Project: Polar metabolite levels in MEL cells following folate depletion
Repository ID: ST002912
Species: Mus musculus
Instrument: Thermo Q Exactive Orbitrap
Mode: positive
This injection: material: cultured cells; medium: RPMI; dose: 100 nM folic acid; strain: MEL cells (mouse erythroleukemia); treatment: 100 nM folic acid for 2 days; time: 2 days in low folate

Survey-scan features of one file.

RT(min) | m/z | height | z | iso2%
9.65 | 76.020 | 7.7e5 | - | -
9.65 | 200.076 | 7.3e5 | - | -
9.65 | 551.073 | 6.0e5 | - | -
9.65 | 111.007 | 4.3e5 | - | -
9.65 | 245.058 | 3.7e5 | - | -
9.65 | 364.056 | 3.2e5 | - | -
9.65 | 312.090 | 3.1e5 | - | -
9.65 | 391.181 | 2.6e5 | - | -
9.65 | 264.107 | 1.7e5 | - | -
9.67 | 482.107 | 3.9e5 | - | -
9.67 | 326.107 | 3.5e5 | - | -
9.69 | 77.022 | 7.3e5 | - | -
9.69 | 291.064 | 6.8e5 | - | -
9.69 | 250.093 | 5.4e5 | - | -
9.69 | 180.086 | 4.1e5 | - | -
9.69 | 142.032 | 3.8e5 | - | -
9.69 | 376.043 | 3.6e5 | - | -
9.69 | 290.079 | 2.9e5 | - | -
9.69 | 173.092 | 2.3e5 | - | -
9.69 | 391.193 | 2.1e5 | - | -
9.69 | 300.643 | 1.5e5 | - | -
9.69 | 266.122 | 1.2e5 | - | -
9.72 | 637.155 | 8.2e5 | - | -
9.72 | 522.069 | 7.2e5 | 1 | -
9.72 | 107.053 | 5.6e5 | - | -
9.72 | 282.081 | 4.1e5 | - | -
9.72 | 144.065 | 4.1e5 | - | -
9.72 | 546.202 | 3.6e5 | - | -
9.72 | 308.046 | 3.5e5 | - | -
9.72 | 519.177 | 1.9e5 | - | -
9.72 | 507.093 | 1.7e5 | - | -
9.72 | 333.076 | 1.7e5 | - | -
9.72 | 308.035 | 1.7e5 | - | -
9.72 | 436.088 | 1.3e5 | - | -
9.72 | 506.091 | 1.3e5 | - | -
9.74 | 309.128 | 2.1e5 | - | -
9.76 | 523.146 | 4.6e5 | 1 | -
9.76 | 508.109 | 4.2e5 | - | -
9.76 | 529.111 | 3.2e5 | - | -
9.76 | 382.087 | 2.7e5 | - | -
